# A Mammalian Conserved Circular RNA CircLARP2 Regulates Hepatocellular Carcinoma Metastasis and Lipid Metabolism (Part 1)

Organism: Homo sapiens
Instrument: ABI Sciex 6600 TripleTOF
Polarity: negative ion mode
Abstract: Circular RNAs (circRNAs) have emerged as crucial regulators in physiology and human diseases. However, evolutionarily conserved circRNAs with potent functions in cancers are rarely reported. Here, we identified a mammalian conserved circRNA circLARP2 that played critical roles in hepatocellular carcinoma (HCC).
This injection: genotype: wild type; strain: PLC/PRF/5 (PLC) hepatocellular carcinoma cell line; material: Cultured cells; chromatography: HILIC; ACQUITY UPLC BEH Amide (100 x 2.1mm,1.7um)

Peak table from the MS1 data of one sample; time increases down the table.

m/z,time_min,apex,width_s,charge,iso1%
230.964,1.08,1.1e3,11,-,-
184.824,1.10,2.8e3,6,-,-
141.019,1.11,1.2e3,6,-,-
454.954,1.12,4.2e3,18,-,-
163.895,1.12,1.7e3,26,-,-
140.986,1.14,1.6e3,21,-,-
417.318,1.14,1.6e3,9,-,-
185.119,1.14,1.1e3,19,-,-
248.971,1.15,2.6e3,33,-,-
171.103,1.16,5.6e3,17,-,-
99.925,1.16,4.2e3,67,-,-
356.049,1.16,2.4e3,27,-,-
166.016,1.16,2.2e3,11,-,-
232.959,1.16,1.3e3,10,-,-
455.960,1.16,1.3e3,13,-,-
151.040,1.16,1.0e3,20,-,-
456.951,1.17,4.8e3,9,1,21
265.149,1.17,1.7e3,8,-,-
155.059,1.17,1.3e3,5,-,-
722.519,1.17,1.1e3,9,-,-
219.173,1.19,1.4e3,3,-,-
309.170,1.19,1.2e3,17,-,-
729.085,1.19,1.1e3,24,1,45
376.033,1.20,1.6e3,24,-,-
109.040,1.22,2.4e3,21,-,-
282.104,1.22,1.5e3,23,-,-
773.537,1.22,1.1e3,5,-,-
177.092,1.22,2.1e3,10,1,14
742.533,1.22,2.0e3,7,-,-
365.115,1.22,1.5e3,17,-,-
116.042,1.22,1.2e3,13,-,-
271.226,1.23,1.1e3,17,-,-
248.970,1.25,2.7e3,7,-,-
188.111,1.27,2.6e3,26,-,-
746.518,1.27,2.2e3,5,-,-
199.171,1.27,2.0e3,7,-,-
183.136,1.27,1.7e3,2,1,20
772.533,1.27,1.0e3,12,-,-
122.031,1.27,1.0e3,5,-,-
255.231,1.27,4.8e3,40,-,-
253.104,1.27,1.1e3,5,-,-
128.658,1.28,1.5e3,38,-,-
200.002,1.28,1.5e3,31,-,-
819.597,1.28,1.4e3,6,-,-
267.083,1.28,3.3e3,10,-,-
155.061,1.28,2.2e3,25,-,-
166.019,1.28,2.1e3,10,-,-
748.519,1.28,1.7e3,3,-,-
297.071,1.28,1.7e3,8,-,-
411.010,1.28,1.2e3,3,-,-
885.551,1.29,1.2e3,31,-,-
117.928,1.30,1.4e3,33,-,-
888.642,1.30,1.4e3,6,-,-
391.005,1.30,1.4e3,11,1,25
145.049,1.31,1.1e3,4,-,-
166.015,1.31,1.9e3,6,-,-
250.144,1.31,1.9e3,22,-,-
85.066,1.31,1.7e3,38,-,-
505.093,1.31,1.7e3,18,-,-
888.627,1.31,1.5e3,24,1,52
294.176,1.31,1.1e3,9,-,-
137.026,1.31,1.0e3,13,-,-
143.109,1.32,2.5e3,4,-,-
171.101,1.33,6.8e3,10,1,12
211.058,1.33,2.9e3,33,1,13
187.015,1.33,2.0e3,14,-,-
743.536,1.33,1.0e3,3,-,-
139.078,1.33,1.0e3,9,-,-
134.044,1.34,1.1e3,6,-,-
87.046,1.36,3.3e3,3,-,-
263.063,1.36,1.9e3,8,-,-
794.543,1.36,1.2e3,17,-,-
233.156,1.37,2.5e3,5,-,-
187.012,1.37,1.6e3,4,-,-
791.547,1.37,1.5e3,9,-,-
183.102,1.37,1.2e3,20,-,-
771.579,1.37,1.2e3,5,-,-
146.965,1.38,2.7e3,25,-,-
185.155,1.38,2.1e3,9,-,-
220.144,1.38,1.5e3,10,-,-
391.005,1.38,1.4e3,3,1,25
87.044,1.39,2.3e3,3,-,-
794.535,1.40,1.2e3,3,-,-
790.564,1.41,1.7e3,5,-,-
213.050,1.41,1.4e3,26,-,-
764.534,1.41,1.0e3,6,-,-
152.036,1.42,1.4e3,27,-,-
145.042,1.44,1.0e3,14,-,-
183.137,1.45,1.9e3,6,-,-
283.261,1.45,1.8e3,8,-,-
183.004,1.45,1.2e3,25,-,-
241.071,1.45,1.2e3,8,1,22
149.059,1.46,1.2e3,11,-,-
355.047,1.47,9.1e3,25,-,-
138.055,1.47,5.6e3,33,-,-
219.175,1.47,1.4e3,23,-,-
136.040,1.48,1.4e3,28,-,-
163.042,1.48,1.2e3,16,-,-
221.080,1.48,1.1e3,14,-,-
820.565,1.50,1.0e3,6,-,-
143.109,1.52,3.0e3,5,-,-
790.554,1.53,2.2e3,10,-,-
135.045,1.54,6.0e3,95,-,-
438.024,1.54,3.7e3,22,-,-
211.036,1.55,1.4e3,14,-,-
213.055,1.55,1.1e3,7,-,-
267.085,1.56,2.1e3,14,-,-
885.554,1.56,1.4e3,6,1,66
187.133,1.56,1.2e3,37,-,-
114.935,1.58,3.1e3,77,-,-
411.004,1.58,1.8e3,28,-,-
196.010,1.58,1.3e3,50,-,-
137.027,1.58,1.2e3,15,-,-
241.071,1.60,1.6e3,18,-,-
136.891,1.60,1.1e3,19,-,-
375.029,1.61,7.9e3,38,1,27
391.003,1.61,1.7e3,17,-,-
183.004,1.61,1.4e3,8,-,-
283.260,1.62,2.1e3,5,-,-
183.065,1.63,4.7e3,43,-,-
143.107,1.63,3.6e3,52,-,-
220.147,1.63,1.9e3,27,-,-
334.055,1.64,3.4e3,12,-,-
157.089,1.64,1.7e3,7,-,-
170.993,1.64,1.4e3,10,-,-
227.203,1.64,1.1e3,11,-,-
134.894,1.65,2.9e3,20,-,-
185.154,1.65,2.9e3,43,-,-
107.036,1.65,1.0e3,12,-,-
332.059,1.66,8.9e3,11,-,-
356.103,1.66,5.2e3,11,-,-
180.032,1.66,4.3e3,41,-,-
356.048,1.66,2.7e3,18,1,23
357.116,1.66,2.4e3,11,-,-
593.172,1.66,1.1e3,9,-,-
740.522,1.67,1.1e3,15,-,-
219.177,1.70,1.3e3,18,-,-
199.169,1.70,2.4e3,28,-,-
283.263,1.70,2.1e3,21,-,-
96.960,1.70,1.5e3,22,-,-
376.031,1.70,1.5e3,8,-,-
139.075,1.70,1.4e3,17,-,-
886.562,1.70,1.1e3,4,1,82
407.254,1.71,3.8e3,19,-,-
147.030,1.71,2.2e3,24,-,-
146.024,1.71,2.0e3,69,-,-
157.087,1.71,1.9e3,19,-,-
152.034,1.71,1.7e3,12,-,-
172.990,1.71,1.4e3,26,-,-
749.530,1.71,1.3e3,18,-,-
145.050,1.71,1.1e3,17,-,-
137.023,1.71,1.0e3,5,-,-
211.034,1.72,1.7e3,14,-,-
265.148,1.72,1.7e3,34,-,-
170.997,1.72,1.4e3,23,-,-
162.020,1.72,1.1e3,35,-,-
164.035,1.72,1.0e3,25,-,-
148.040,1.73,8.7e3,72,-,-
820.585,1.73,2.3e3,5,-,-
250.145,1.73,1.7e3,50,-,-
775.540,1.73,1.3e3,4,-,-
117.928,1.73,1.3e3,19,-,-
183.002,1.73,1.2e3,4,-,-
745.554,1.75,5.4e3,13,-,-
846.614,1.75,1.4e3,15,-,-
688.534,1.75,1.2e3,6,-,-
75.009,1.75,1.1e3,20,-,-
281.248,1.75,1.0e3,21,-,-
149.023,1.75,3.1e3,34,-,-
89.024,1.75,1.8e3,43,-,-
408.256,1.75,1.0e3,11,-,-
822.566,1.76,1.4e3,8,-,-
155.059,1.76,1.4e3,6,-,-
775.553,1.76,1.2e3,5,-,-
122.975,1.77,2.5e3,56,-,-
438.025,1.77,1.2e3,5,-,-
795.546,1.79,1.0e3,4,-,-
118.029,1.80,1.1e3,73,-,-
747.517,1.81,4.9e3,28,-,-
768.545,1.81,1.5e3,14,-,-
438.024,1.83,1.2e3,4,-,-
122.060,1.84,2.4e3,27,-,-
749.525,1.84,1.4e3,5,-,-
169.070,1.85,1.9e3,20,-,-
183.136,1.85,1.5e3,5,-,-
169.067,1.86,1.9e3,5,-,-
765.522,1.86,1.3e3,20,-,-
775.544,1.86,1.2e3,5,-,-
248.971,1.88,2.4e3,59,-,-
793.536,1.89,1.6e3,13,-,-
152.035,1.89,1.4e3,66,-,-
329.231,1.89,1.2e3,13,-,-
789.521,1.89,1.0e3,7,-,-
218.068,1.90,1.6e3,13,-,-
447.130,1.90,1.5e3,22,1,21
107.050,1.90,1.0e3,25,-,-
155.062,1.92,1.6e3,24,-,-
183.138,1.92,1.6e3,49,-,-
63.962,1.94,3.1e3,17,-,-
132.048,1.95,9.2e3,17,1,9
776.556,1.95,2.2e3,22,-,-
296.081,1.95,1.8e3,6,-,-
788.525,1.95,1.7e3,34,-,-
762.507,1.95,1.6e3,19,-,-
219.174,1.95,1.4e3,64,-,-
848.592,1.95,1.3e3,4,-,-
830.594,1.95,1.2e3,14,-,-
159.064,1.97,4.4e3,120,-,-
845.616,1.97,3.9e3,6,-,-
179.035,1.97,1.5e3,14,-,-
450.098,1.97,1.5e3,7,-,-
726.543,1.97,1.3e3,14,-,-
255.231,1.98,2.5e3,34,-,-
281.247,1.98,1.3e3,14,-,-
265.148,1.98,1.2e3,9,-,-
724.527,1.98,1.0e3,27,1,60
778.559,1.98,1.0e3,17,-,-
738.506,2.00,1.8e3,35,-,-
690.511,2.00,1.2e3,6,-,-
805.587,2.01,1.8e3,21,-,-
765.529,2.01,1.8e3,13,-,-
171.056,2.01,1.3e3,32,-,-
731.553,2.01,1.2e3,9,-,-
820.588,2.02,4.2e3,20,-,-
776.573,2.02,2.3e3,11,-,-
887.563,2.02,1.4e3,46,-,-
796.550,2.02,1.1e3,24,1,51
803.584,2.02,1.0e3,14,-,-
772.574,2.04,2.5e3,22,-,-
768.547,2.04,2.4e3,12,1,53
796.543,2.04,1.2e3,16,-,-
793.539,2.06,2.2e3,21,-,-
700.524,2.06,2.2e3,27,-,-
155.060,2.06,1.4e3,11,-,-
848.582,2.06,1.1e3,6,-,-
699.498,2.06,1.1e3,26,-,-
739.512,2.06,1.0e3,27,-,-
411.268,2.07,1.3e3,21,-,-
756.554,2.07,1.3e3,35,1,60
816.575,2.08,7.8e3,18,-,-
821.566,2.08,3.5e3,31,-,-
730.547,2.09,3.3e3,20,1,44
77.040,2.09,2.7e3,13,-,-
880.607,2.09,2.4e3,11,1,56
886.552,2.09,1.9e3,47,-,-
265.048,2.09,1.6e3,9,1,21
250.142,2.09,1.1e3,7,-,-
128.050,2.11,2.9e3,59,-,-
804.581,2.11,2.8e3,23,-,-
883.528,2.11,2.3e3,7,-,-
702.541,2.11,2.0e3,23,-,-
203.033,2.11,1.7e3,13,-,-
385.251,2.12,5.7e3,15,1,26
688.493,2.12,2.3e3,16,-,-
852.579,2.12,1.3e3,11,1,73
791.562,2.13,6.5e3,27,-,-
885.548,2.13,3.2e3,52,-,-
173.118,2.13,2.9e3,19,1,17
883.535,2.13,2.5e3,51,-,-
718.532,2.13,2.4e3,21,-,-
437.299,2.13,1.2e3,10,-,-
130.065,2.14,5.0e3,55,-,-
94.980,2.14,2.9e3,24,-,-
435.286,2.14,1.8e3,10,-,-
123.901,2.14,1.1e3,24,-,-
447.117,2.14,1.1e3,19,-,-
688.496,2.16,2.4e3,4,-,-
690.505,2.16,2.0e3,22,1,47
764.540,2.17,3.6e3,15,1,49
228.161,2.17,1.6e3,8,-,-
340.285,2.17,1.2e3,11,-,-
884.537,2.18,1.4e3,46,-,-
409.270,2.19,5.8e3,11,-,-
250.054,2.19,1.6e3,16,-,-
149.026,2.19,1.4e3,10,-,-
367.115,2.19,1.4e3,12,-,-
333.091,2.21,3.6e3,19,1,23
76.970,2.21,2.6e3,50,-,-
234.063,2.21,1.6e3,14,-,-
255.113,2.21,1.1e3,14,-,-
87.009,2.22,2.0e3,18,-,-
169.097,2.22,1.1e3,23,-,-
355.073,2.22,1.1e3,8,1,21
418.068,2.23,5.0e3,11,1,20
450.093,2.23,3.4e3,14,-,-
730.547,2.23,2.4e3,4,-,-
761.578,2.23,1.9e3,32,-,-
415.094,2.23,1.9e3,12,1,26
410.273,2.23,1.4e3,11,-,-
131.070,2.23,1.3e3,43,-,-
74.007,2.23,1.2e3,9,-,-
391.050,2.24,1.5e3,11,1,26
225.113,2.28,1.6e3,12,-,-
874.595,2.28,1.6e3,5,1,55
800.558,2.30,1.9e3,6,-,-
848.580,2.31,4.8e3,7,1,45
824.578,2.31,3.2e3,4,1,47
876.612,2.31,2.4e3,5,1,48
859.535,2.31,1.3e3,24,1,48
877.605,2.31,1.3e3,7,-,-
217.001,2.31,1.1e3,14,-,-
776.559,2.32,9.2e3,11,-,-
850.595,2.32,4.9e3,5,1,47
778.564,2.32,3.7e3,12,1,38
852.607,2.32,3.0e3,5,-,-
890.596,2.32,2.6e3,5,1,51
892.608,2.32,1.8e3,7,-,-
878.627,2.32,1.2e3,6,-,-
864.570,2.33,5.0e3,6,1,48
866.588,2.33,3.5e3,5,1,60
580.360,2.33,1.6e3,25,1,30
827.597,2.33,1.4e3,4,-,-
854.609,2.33,1.2e3,8,-,-
857.518,2.33,1.2e3,36,1,73
894.622,2.33,1.1e3,5,-,-
864.577,2.34,4.6e3,6,1,52
870.625,2.34,1.6e3,7,-,-
831.497,2.34,1.5e3,6,1,62
829.610,2.34,1.5e3,7,-,-
833.516,2.34,1.2e3,12,1,60
801.582,2.34,1.1e3,6,-,-
840.576,2.36,3.9e3,5,1,52
752.561,2.36,3.8e3,7,1,41
754.573,2.36,3.1e3,4,1,43
872.627,2.36,2.3e3,6,1,46
796.582,2.36,2.3e3,6,-,-
327.230,2.36,1.8e3,9,-,-
861.551,2.36,1.3e3,42,1,68
838.568,2.36,1.1e3,4,-,-
842.594,2.37,7.8e3,3,1,45
728.555,2.37,7.2e3,6,1,41
802.591,2.37,6.2e3,6,1,47
798.601,2.37,2.7e3,6,1,49
436.281,2.37,2.0e3,17,1,34
858.616,2.37,1.2e3,6,1,51
720.498,2.38,8.3e3,5,1,48
830.593,2.38,4.8e3,6,1,51
847.588,2.38,4.4e3,5,1,63
61.018,2.38,3.9e3,115,-,-
760.525,2.38,3.9e3,5,-,-
832.606,2.38,3.4e3,6,1,41
267.171,2.38,2.1e3,13,1,16
256.095,2.38,1.8e3,9,-,-
784.580,2.38,1.6e3,7,-,-
281.248,2.39,2.7e3,8,1,30
757.560,2.39,2.4e3,8,-,-
814.555,2.39,1.7e3,8,-,-
786.511,2.39,1.6e3,5,1,48
697.482,2.39,1.1e3,8,-,-
733.504,2.39,1.1e3,8,-,-
726.541,2.40,8.5e3,6,1,42
805.575,2.40,4.8e3,7,-,-
758.565,2.40,4.2e3,7,-,-
199.170,2.40,1.5e3,14,-,-
250.142,2.40,1.2e3,13,-,-
712.521,2.40,1.0e3,6,-,-
821.564,2.42,7.0e3,8,1,48
794.548,2.42,6.0e3,10,1,31
780.555,2.42,1.2e3,7,-,-
702.543,2.43,7.2e3,8,1,38
793.543,2.43,5.6e3,5,-,-
736.491,2.43,3.9e3,3,-,-
699.503,2.43,3.8e3,9,-,-
777.566,2.43,3.5e3,13,-,-
524.275,2.43,1.6e3,14,-,-
779.558,2.43,1.4e3,7,-,-
301.158,2.44,7.2e3,11,1,17
698.511,2.44,5.8e3,6,-,-
728.535,2.44,5.4e3,6,-,-
671.465,2.44,1.7e3,6,-,-
807.563,2.44,1.3e3,7,-,-
672.494,2.45,5.7e3,6,1,58
704.527,2.45,2.3e3,4,1,42
480.306,2.45,2.2e3,19,-,-
506.325,2.45,2.2e3,17,-,-
159.102,2.45,1.5e3,8,-,-
645.448,2.45,1.3e3,6,1,50
500.276,2.45,1.2e3,15,-,-
478.293,2.46,1.5e3,16,-,-
147.044,2.47,5.1e3,21,-,-
712.494,2.47,1.6e3,8,1,56
663.480,2.47,1.1e3,4,-,-
109.040,2.47,1.0e3,52,-,-
119.049,2.48,1.9e3,21,-,-
737.511,2.48,1.8e3,4,-,-
143.108,2.48,1.7e3,17,-,-
827.518,2.48,1.4e3,8,1,43
146.024,2.48,1.0e3,17,-,-
232.047,2.50,1.5e3,14,-,-
366.118,2.51,1.3e3,5,-,-
315.087,2.51,1.0e3,11,-,-
288.142,2.51,1.0e3,8,-,-
214.143,2.52,1.4e3,7,-,-
506.323,2.53,1.3e3,12,-,-
128.010,2.54,1.9e3,7,-,-
199.167,2.54,1.0e3,17,-,-
418.068,2.56,7.8e3,7,1,19
217.004,2.56,1.4e3,28,-,-
554.343,2.56,1.4e3,9,-,-
199.169,2.56,1.2e3,9,-,-
